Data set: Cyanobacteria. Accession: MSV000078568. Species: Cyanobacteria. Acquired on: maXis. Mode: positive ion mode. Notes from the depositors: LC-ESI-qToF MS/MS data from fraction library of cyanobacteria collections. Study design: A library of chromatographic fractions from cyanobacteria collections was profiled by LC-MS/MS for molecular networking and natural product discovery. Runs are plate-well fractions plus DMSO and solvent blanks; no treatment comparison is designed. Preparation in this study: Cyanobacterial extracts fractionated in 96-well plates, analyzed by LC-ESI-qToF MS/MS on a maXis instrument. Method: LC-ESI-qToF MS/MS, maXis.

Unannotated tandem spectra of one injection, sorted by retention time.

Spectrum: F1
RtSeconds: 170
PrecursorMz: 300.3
mz: [47.4,78.0,123.1,140.1,141.1,151.0,165.0,171.0,180.0,181.0,183.1,196.3,220.9,221.1,225.0,239.0,241.0,243.1,254.0,257.1,257.2,258.0,263.7,269.9,277.0,297.8,298.2,300.3]
y: [2,1,3,7,3,2,2,2,2,2,1,2,2,3,1,2,2,2,2,2,2,3,4,2,2,1,2,100]

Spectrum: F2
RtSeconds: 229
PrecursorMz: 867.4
mz: [222.5,349.5,419.1,437.2,438.2,453.2,454.2,455.2,456.2,697.7,752.3,779.6]
y: [4,4,4,5,4,100,33,13,6,4,5,4]

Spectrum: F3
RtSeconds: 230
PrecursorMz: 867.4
mz: [126.5,290.3,298.7,310.9,391.9,419.0,437.2,452.5,452.9,453.2,454.2,454.2,455.2,455.9,456.2,585.2,616.7,668.4,685.6,725.6,748.8,753.6,763.9,783.1,823.9]
y: [5,5,4,6,5,7,19,6,4,100,22,6,12,5,5,5,4,7,5,4,7,5,6,4,5]

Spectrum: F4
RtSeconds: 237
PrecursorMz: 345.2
mz: [100.7,134.9,177.1,208.9,214.9,228.0,231.0,249.0,264.9,265.2,266.2,267.1,269.0,282.9,293.9,300.9,311.5,314.2,315.1,322.1,324.9,327.7,329.1,343.2,345.1,345.2,345.3]
y: [7,7,8,7,8,12,14,7,9,8,10,9,8,6,7,7,8,7,10,7,8,7,7,12,8,100,23]

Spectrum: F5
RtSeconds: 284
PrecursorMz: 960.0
mz: [522.7,591.7,640.7,666.8,668.8,689.2,764.3,771.1,771.3,772.0,774.8,786.2,788.2,791.2,817.0,817.7,832.9,855.1,857.3,861.2,861.4,862.6,865.8,868.6,871.1,898.7,906.8,960.0]
y: [5,6,7,7,7,7,8,7,6,8,8,6,6,6,6,7,6,8,10,7,6,7,7,6,7,6,7,100]

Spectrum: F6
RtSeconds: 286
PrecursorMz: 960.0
mz: [135.0,249.1,302.9,394.1,526.8,664.8,699.4,706.1,728.7,755.7,793.7,810.7,817.1,817.8,821.4,822.6,846.1,870.6,872.2,875.8,884.1,886.3,890.8,911.2,920.7,945.1,960.0,960.1]
y: [8,7,8,8,7,8,7,7,9,8,7,9,7,7,8,9,8,10,7,10,7,7,10,8,8,6,100,7]

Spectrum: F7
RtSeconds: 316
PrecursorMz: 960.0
mz: [181.0,455.8,502.9,555.2,598.8,608.7,667.9,683.2,725.9,778.7,801.9,804.6,824.9,834.9,849.1,851.0,852.3,859.7,865.8,874.8,895.7,919.6,927.9,956.4,958.0,960.0]
y: [8,7,7,7,7,6,8,7,6,6,6,6,8,7,7,7,8,7,7,8,10,6,7,11,4,100]

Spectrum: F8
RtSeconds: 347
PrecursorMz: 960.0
mz: [159.0,404.1,413.3,442.9,636.1,744.8,745.2,758.6,793.6,811.1,824.1,839.3,839.7,850.8,858.6,867.2,874.7,877.8,879.4,880.5,893.4,893.9,896.4,901.7,910.1,922.7,959.8,960.0]
y: [8,6,12,8,6,9,6,6,6,7,6,6,7,6,7,10,6,7,7,9,7,8,7,6,7,8,8,100]

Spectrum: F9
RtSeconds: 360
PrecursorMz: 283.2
mz: [71.3,83.3,83.9,109.1,124.0,137.1,139.1,140.1,151.1,159.1,161.1,196.1,205.1,207.0,214.0,216.9,220.6,225.2,234.9,239.8,240.9,242.1,247.0,260.1,261.0,263.7,281.2,283.2]
y: [8,7,7,7,8,8,8,12,8,12,11,8,8,10,7,10,10,8,7,9,7,7,10,9,10,8,7,100]

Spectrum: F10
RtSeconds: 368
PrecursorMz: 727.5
mz: [175.1,205.1,205.7,232.1,259.1,335.1,347.2,373.2,391.2,396.5,399.6,418.8,424.8,481.2,487.4,522.9,613.1,617.2,620.7,625.1,631.8,642.4,642.7,642.8,653.3,661.0,725.1,727.5]
y: [7,8,9,7,7,8,7,8,7,8,9,11,8,8,7,9,8,7,7,7,7,8,8,7,8,8,7,100]

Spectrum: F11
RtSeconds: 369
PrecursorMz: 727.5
mz: [178.1,199.0,226.9,283.2,315.2,372.9,379.0,419.2,436.8,495.3,501.8,522.8,558.2,642.4,650.7,658.8,661.7,723.5,724.5,725.5,725.9,727.5]
y: [4,3,4,6,5,3,3,4,3,3,4,3,4,5,3,3,3,4,2,4,4,100]

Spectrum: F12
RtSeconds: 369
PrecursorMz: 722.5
mz: [227.0,247.2,287.1,299.2,309.2,313.2,371.2,398.1,413.8,453.2,455.8,498.9,517.7,588.3,615.2,632.8,647.0,660.1,679.0,722.5]
y: [86,100,69,52,56,55,72,49,51,54,59,55,51,51,58,38,54,54,54,56]

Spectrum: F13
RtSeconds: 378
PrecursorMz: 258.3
mz: [54.8,116.0,129.6,144.1,172.0,173.1,174.8,179.0,181.0,184.9,185.0,189.2,191.0,194.9,197.0,198.0,200.9,214.2,214.9,215.0,219.0,220.1,221.1,225.0,230.4,256.3,258.3]
y: [6,9,7,7,6,7,6,6,9,6,7,7,7,7,7,7,7,6,6,7,8,9,6,9,7,11,100]

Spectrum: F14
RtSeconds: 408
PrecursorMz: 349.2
mz: [127.4,135.1,187.1,201.1,204.4,270.3,270.9,271.3,284.9,289.1,292.4,300.9,300.9,301.9,306.9,307.2,314.0,316.8,317.3,317.3,320.8,322.4,327.1,328.1,330.2,333.3,347.3,349.2]
y: [5,5,5,9,5,18,4,5,10,5,4,6,5,5,4,5,5,6,5,5,5,5,5,4,6,4,6,100]

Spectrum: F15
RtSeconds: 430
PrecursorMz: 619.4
mz: [107.6,118.6,173.1,210.1,227.0,231.2,270.5,302.1,315.1,353.6,403.3,456.8,483.2,501.3,514.8,523.8,537.4,552.3,581.0,585.8,589.9,600.3,607.5,616.8,617.2,617.6,619.4,619.4]
y: [10,7,10,9,7,7,8,9,8,8,9,8,8,9,8,7,8,8,7,9,9,9,7,7,9,8,17,100]

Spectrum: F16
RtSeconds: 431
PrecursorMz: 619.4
mz: [142.9,154.5,176.0,203.1,205.1,207.1,227.0,289.2,301.2,311.2,365.1,384.8,385.2,414.0,419.2,468.3,481.0,486.9,513.8,517.3,552.5,556.3,567.8,571.4,600.7,617.5,619.3,619.4]
y: [8,7,7,9,8,8,9,8,7,7,7,7,6,7,7,9,6,8,10,6,6,9,7,8,9,7,7,100]

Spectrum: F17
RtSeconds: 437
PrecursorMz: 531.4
mz: [70.6,122.1,218.1,220.7,220.9,226.9,235.0,283.2,302.1,334.2,359.1,384.8,408.0,415.8,422.8,424.0,431.9,434.4,436.4,446.9,460.4,471.8,486.4,486.9,506.9,529.1,531.1,531.4]
y: [6,6,5,7,5,5,5,5,6,7,5,6,6,5,5,6,5,5,7,5,5,6,5,5,7,7,6,100]

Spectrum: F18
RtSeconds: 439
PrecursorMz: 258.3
mz: [82.8,107.4,135.1,137.1,160.1,160.7,161.4,163.0,163.2,165.0,165.2,174.1,179.0,179.1,187.1,194.5,203.2,206.2,207.2,215.7,216.9,218.9,221.2,226.6,237.1,241.6,256.3,258.3]
y: [7,8,9,7,8,10,8,8,10,8,9,8,19,8,7,8,9,10,8,9,9,8,10,8,7,7,7,100]

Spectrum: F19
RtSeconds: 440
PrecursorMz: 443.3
mz: [101.3,140.0,265.2,275.2,289.0,291.1,343.2,353.2,381.2,383.3,399.1,401.3,425.3,425.9,441.3,443.3,443.4]
y: [9,7,8,9,8,8,8,8,9,8,7,8,7,8,6,100,9]

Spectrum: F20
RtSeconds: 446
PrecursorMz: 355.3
mz: [121.1,141.0,202.3,218.9,220.9,221.9,222.2,247.0,247.1,247.2,258.9,260.7,288.9,288.9,289.9,293.7,300.9,311.0,313.3,316.1,331.3,334.7,338.3,343.2,353.3,355.2,355.3,355.3]
y: [6,7,7,7,19,7,7,8,9,9,7,7,9,20,7,8,8,7,7,8,14,7,8,8,10,10,100,6]

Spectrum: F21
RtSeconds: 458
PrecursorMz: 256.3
mz: [61.9,102.5,111.1,112.1,116.1,118.3,131.1,139.3,141.9,156.2,167.8,171.0,171.7,179.0,189.2,197.0,199.1,199.1,200.2,202.6,209.5,215.0,217.0,223.1,232.9,234.9,256.3,256.3]
y: [3,2,3,3,2,3,3,2,3,3,2,3,2,3,2,2,3,2,3,3,2,2,2,2,2,2,100,3]

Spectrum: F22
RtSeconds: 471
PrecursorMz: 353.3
mz: [100.0,109.1,137.1,218.9,220.9,227.4,261.2,265.9,272.9,282.9,284.6,291.9,292.9,295.0,295.3,311.1,317.3,322.9,327.1,331.3,336.9,338.3,350.3,351.2,351.3,353.2,353.3,353.3]
y: [9,6,8,7,12,7,9,7,6,6,9,7,6,8,8,8,8,7,7,17,7,8,7,7,7,6,100,6]

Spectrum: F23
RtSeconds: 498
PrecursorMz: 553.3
mz: [133.1,135.1,160.9,223.1,227.0,239.0,254.1,277.1,285.2,405.2,419.2,420.9,431.2,454.9,457.2,482.0,487.9,495.8,499.8,500.3,502.0,506.8,528.0,530.9,536.5,551.3,551.5,553.3]
y: [3,3,3,3,4,4,4,3,3,3,4,3,4,4,3,3,4,3,3,3,3,3,4,3,3,3,4,100]

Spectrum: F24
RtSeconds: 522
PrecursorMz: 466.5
mz: [61.5,67.7,117.5,121.6,214.2,215.2,215.3,236.0,241.3,242.3,247.2,262.9,263.6,268.9,294.3,294.4,331.2,331.2,340.4,404.0,443.1,444.2,466.3,466.4,466.5,466.6]
y: [6,7,6,6,7,6,6,7,8,7,7,8,6,7,6,6,7,8,6,6,6,13,6,7,100,6]

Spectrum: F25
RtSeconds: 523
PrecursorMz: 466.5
mz: [143.8,171.0,173.0,225.0,313.2,355.3,386.2,391.1,415.3,417.2,417.4,422.9,433.2,443.2,465.0,466.5,466.8]
y: [6,6,7,6,7,5,6,6,11,6,5,5,5,15,7,100,5]

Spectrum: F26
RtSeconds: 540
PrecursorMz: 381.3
mz: [134.1,150.5,151.1,217.1,236.5,238.1,245.7,253.4,260.0,264.2,295.2,296.1,307.5,313.2,313.2,335.9,351.8,353.1,355.2,360.8,360.9,370.3,370.8,378.3,379.2,381.2,381.3,381.4]
y: [4,4,3,3,4,5,4,4,4,4,4,4,4,3,4,3,4,4,3,13,4,7,5,4,4,4,100,4]

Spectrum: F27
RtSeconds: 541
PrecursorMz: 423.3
mz: [196.9,216.3,216.9,220.9,222.9,242.9,267.4,283.1,288.9,294.6,307.7,325.3,339.9,355.8,358.9,370.8,385.2,396.8,401.0,405.3,412.8,421.2,421.3,421.4,421.7,423.3,423.3]
y: [5,6,6,5,6,6,5,6,18,7,7,5,6,7,7,8,7,6,5,6,10,7,4,5,5,7,100]

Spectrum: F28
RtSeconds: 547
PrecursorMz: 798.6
mz: [227.0,249.1,288.9,292.9,362.9,381.3,382.3,385.2,387.0,462.9,502.4,623.8,718.3,722.7,730.9,732.8,780.6,781.6,786.6,787.6,788.6,794.5,795.6,796.5,796.6,796.6,797.0,798.6]
y: [43,14,24,14,19,26,14,29,12,12,14,13,14,12,12,13,35,18,24,20,14,13,15,14,21,34,15,100]

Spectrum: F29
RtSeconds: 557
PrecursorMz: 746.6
mz: [149.2,227.0,304.9,382.2,385.2,390.2,393.9,442.4,454.2,465.2,481.4,523.4,533.0,562.3,573.5,644.8,664.6,677.5,679.7,684.6,709.4,709.4,710.0,710.4,711.4,742.8,744.6,746.6]
y: [9,9,9,11,9,9,10,11,10,10,10,14,8,9,9,8,12,8,8,9,100,11,8,18,11,10,12,12]

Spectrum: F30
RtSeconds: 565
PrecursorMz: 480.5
mz: [133.1,159.0,214.1,289.2,298.9,300.9,307.0,315.2,336.8,347.0,349.1,358.7,387.1,391.8,392.4,419.1,437.4,438.2,446.5,460.7,461.9,463.7,476.3,477.3,478.4,478.5,480.4,480.6]
y: [7,7,6,7,5,6,7,5,6,6,6,6,8,6,9,7,6,7,6,7,6,7,7,6,6,8,7,100]

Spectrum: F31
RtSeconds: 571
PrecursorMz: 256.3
mz: [56.9,89.1,101.9,121.1,126.6,131.6,135.1,139.1,158.1,159.1,166.2,183.2,185.1,194.0,197.3,201.1,208.2,219.2,230.1,231.0,231.0,233.9,238.3,241.2,254.2,256.2,256.3,256.3]
y: [5,7,6,7,5,7,6,7,5,6,6,6,6,6,7,8,6,7,8,9,7,11,7,8,6,8,100,6]

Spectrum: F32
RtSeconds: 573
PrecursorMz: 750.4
mz: [184.1,226.9,229.0,236.1,356.9,363.2,391.1,462.4,481.2,540.9,605.3,667.5,687.4,693.3,706.9,708.9,709.4,709.8,710.3,710.4,711.4,712.4,713.4,715.4,747.6,750.4,750.5,750.6]
y: [4,12,4,4,4,5,5,5,5,5,6,4,5,6,5,4,100,5,5,38,47,24,8,4,6,7,5,6]

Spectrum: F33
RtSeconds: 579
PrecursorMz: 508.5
mz: [128.5,135.1,159.1,167.0,183.9,211.0,215.0,226.9,242.3,251.1,256.3,257.3,282.8,284.3,285.3,288.9,306.9,442.9,467.3,469.8,493.2,508.5,508.6]
y: [7,8,6,8,6,10,6,6,8,6,9,15,6,6,8,6,6,8,7,6,6,100,6]

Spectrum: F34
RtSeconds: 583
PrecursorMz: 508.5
mz: [108.0,148.2,210.1,256.1,256.3,257.3,267.2,268.3,284.3,285.3,306.9,312.3,347.8,373.2,381.8,445.8,449.8,456.3,480.1,480.8,486.9,499.4,508.5,508.5]
y: [6,7,11,7,13,12,8,7,5,10,12,7,7,6,7,9,6,7,7,8,8,10,10,100]

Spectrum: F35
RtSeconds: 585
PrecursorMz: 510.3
mz: [180.1,189.1,189.5,220.9,226.9,238.9,243.3,243.9,256.3,284.3,304.9,306.9,308.9,312.0,330.9,336.2,338.2,341.4,374.9,380.3,391.2,408.8,444.9,486.3,492.6,508.5,510.3,510.5]
y: [4,6,5,4,7,5,4,4,5,8,6,9,4,5,6,6,5,5,5,6,5,5,7,7,11,100,34,23]

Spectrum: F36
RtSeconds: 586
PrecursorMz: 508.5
mz: [159.0,164.9,227.0,240.1,251.1,256.3,274.5,283.2,284.3,287.9,303.2,326.3,371.2,392.2,398.9,423.4,448.3,454.8,490.5,494.4,499.8,506.7,508.3,508.6,508.6,508.7]
y: [5,5,5,6,5,14,5,5,14,6,5,5,7,5,5,5,6,5,5,6,6,5,4,100,7,8]

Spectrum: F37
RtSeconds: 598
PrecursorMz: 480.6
mz: [216.9,218.9,227.0,228.3,229.3,235.1,240.3,247.4,279.8,280.8,300.0,312.2,314.8,336.2,340.1,348.6,363.1,413.4,437.3,443.3,445.3,446.3,454.9,462.0,462.1,480.4,480.6,480.9]
y: [3,3,3,3,3,3,3,3,3,3,3,3,3,3,3,4,3,3,3,3,3,3,3,3,3,3,100,4]

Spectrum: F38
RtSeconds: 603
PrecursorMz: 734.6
mz: [76.5,97.0,112.5,135.5,144.1,162.1,216.9,227.0,236.1,236.2,237.2,273.2,275.1,345.7,362.9,430.9,452.5,456.4,474.4,475.4,478.4,496.4,506.4,612.6,625.1,642.0,732.6,734.6]
y: [3,3,2,3,3,3,2,3,19,4,3,2,2,2,3,5,3,6,23,11,6,12,3,2,3,2,2,100]

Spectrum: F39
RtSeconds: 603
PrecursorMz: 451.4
mz: [58.1,176.0,184.9,273.5,323.0,342.2,352.7,361.3,373.2,413.3,414.3,435.4,451.3,451.4]
y: [5,6,6,5,5,6,5,5,6,21,5,5,5,100]

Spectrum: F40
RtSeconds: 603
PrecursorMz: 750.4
mz: [150.1,200.9,201.1,216.9,227.0,237.6,251.1,279.2,370.9,399.3,413.3,414.3,420.4,434.3,448.2,457.2,458.9,460.4,467.4,495.6,619.6,691.3,693.4,695.3,709.4,710.4,711.4,712.4]
y: [6,6,5,5,6,6,6,5,5,5,13,6,5,5,5,5,5,5,5,6,5,6,6,5,100,42,31,12]

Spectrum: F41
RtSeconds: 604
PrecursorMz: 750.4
mz: [140.0,159.3,207.1,223.8,236.2,273.1,401.2,413.3,472.2,522.4,570.9,669.5,678.6,680.5,693.3,695.4,697.4,698.0,706.2,709.4,710.4,711.4,712.4,713.4,746.9,746.9,747.8,750.5]
y: [10,9,9,11,12,9,9,12,13,10,9,13,9,11,10,15,9,9,12,100,56,42,23,19,22,9,12,13]

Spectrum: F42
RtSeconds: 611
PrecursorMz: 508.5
mz: [58.3,159.0,176.1,227.0,227.0,234.9,256.3,301.2,306.9,321.9,323.2,338.0,343.0,358.2,371.2,372.9,388.9,393.0,413.3,443.3,452.8,467.3,468.2,479.7,489.8,506.1,506.6,508.5]
y: [3,3,3,12,4,4,21,3,11,4,5,4,3,4,3,5,4,3,3,4,4,4,3,3,4,6,12,100]

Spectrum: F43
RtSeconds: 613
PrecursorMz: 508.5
mz: [144.1,187.3,226.9,227.3,254.3,256.3,257.3,279.1,284.3,285.3,306.9,320.5,330.9,369.8,373.1,379.0,404.8,434.3,434.3,438.9,442.8,447.8,464.8,468.9,471.8,498.7,506.6,508.5]
y: [4,4,7,4,3,6,5,3,6,3,7,3,3,3,3,5,4,4,3,4,4,3,3,3,4,3,4,100]

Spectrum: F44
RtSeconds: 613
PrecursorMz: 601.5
mz: [109.1,127.1,195.0,200.2,223.2,227.0,263.1,290.9,296.0,315.2,326.8,327.9,332.8,361.3,363.4,366.2,375.3,388.9,430.9,464.2,466.2,485.0,532.3,584.5,599.5,599.6,601.3,601.5]
y: [8,6,8,7,7,15,7,8,9,7,7,8,9,9,10,10,7,8,12,8,7,7,8,7,10,7,9,100]

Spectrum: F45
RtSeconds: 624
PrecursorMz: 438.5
mz: [214.3,238.9,242.3,265.1,278.9,288.6,301.2,302.2,304.2,355.1,371.3,436.5,438.3,438.4,438.5]
y: [6,7,6,6,6,8,6,6,6,7,6,9,7,7,100]

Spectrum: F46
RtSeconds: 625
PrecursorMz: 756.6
mz: [162.1,201.0,227.0,236.1,237.2,258.1,400.3,441.2,446.3,456.4,457.4,471.4,474.4,474.5,475.4,498.4,504.4,522.4,523.4,669.5,682.5,684.5,711.4,712.4,713.4,714.4,715.2,756.6]
y: [9,9,15,46,14,9,9,9,10,17,12,9,100,10,24,11,11,56,32,26,21,9,13,17,10,9,10,93]

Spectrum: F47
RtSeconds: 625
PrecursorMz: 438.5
mz: [103.3,120.9,135.0,179.0,214.3,242.3,274.9,288.9,296.0,301.2,302.2,305.1,321.9,356.9,359.2,385.0,389.2,408.4,433.3,435.4,436.5,438.5,438.6]
y: [8,8,10,6,7,7,7,7,6,4,7,8,8,8,7,7,6,8,7,6,7,100,7]

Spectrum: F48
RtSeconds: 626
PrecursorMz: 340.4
mz: [98.1,177.6,216.3,229.5,291.9,298.3,303.3,303.6,307.8,329.7,338.3,340.2,340.4,340.7]
y: [7,5,6,5,6,6,5,5,5,5,8,7,100,7]

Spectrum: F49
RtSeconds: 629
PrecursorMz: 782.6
mz: [142.1,144.1,159.0,226.9,340.5,362.9,391.3,392.3,417.3,418.3,430.9,439.3,441.3,502.4,510.9,512.8,552.8,635.8,694.8,695.5,696.5,697.5,708.6,709.6,755.1,775.4,779.5,782.6]
y: [4,4,7,5,4,7,9,5,4,12,4,18,11,5,4,5,5,4,4,87,44,19,18,15,4,4,4,100]

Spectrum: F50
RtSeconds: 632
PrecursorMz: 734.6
mz: [130.1,135.1,159.0,219.2,227.0,236.2,237.2,312.9,362.9,363.0,430.9,431.9,446.4,446.9,456.4,472.6,474.3,474.4,476.4,494.6,496.4,498.4,498.9,667.5,731.6,731.6,732.8,734.6]
y: [6,6,7,6,27,10,8,6,11,6,25,5,6,5,5,6,5,38,8,10,11,6,12,5,6,6,5,100]

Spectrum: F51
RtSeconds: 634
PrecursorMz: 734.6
mz: [159.0,202.7,205.8,219.1,227.0,236.1,237.2,292.7,362.9,421.0,430.8,430.9,456.8,474.4,478.4,494.6,495.6,496.4,566.9,597.8,609.8,651.0,665.8,732.6,732.8,732.9,734.6,734.7]
y: [24,8,11,8,58,24,8,11,21,9,8,30,8,25,10,9,14,9,16,8,10,8,8,8,13,10,100,8]
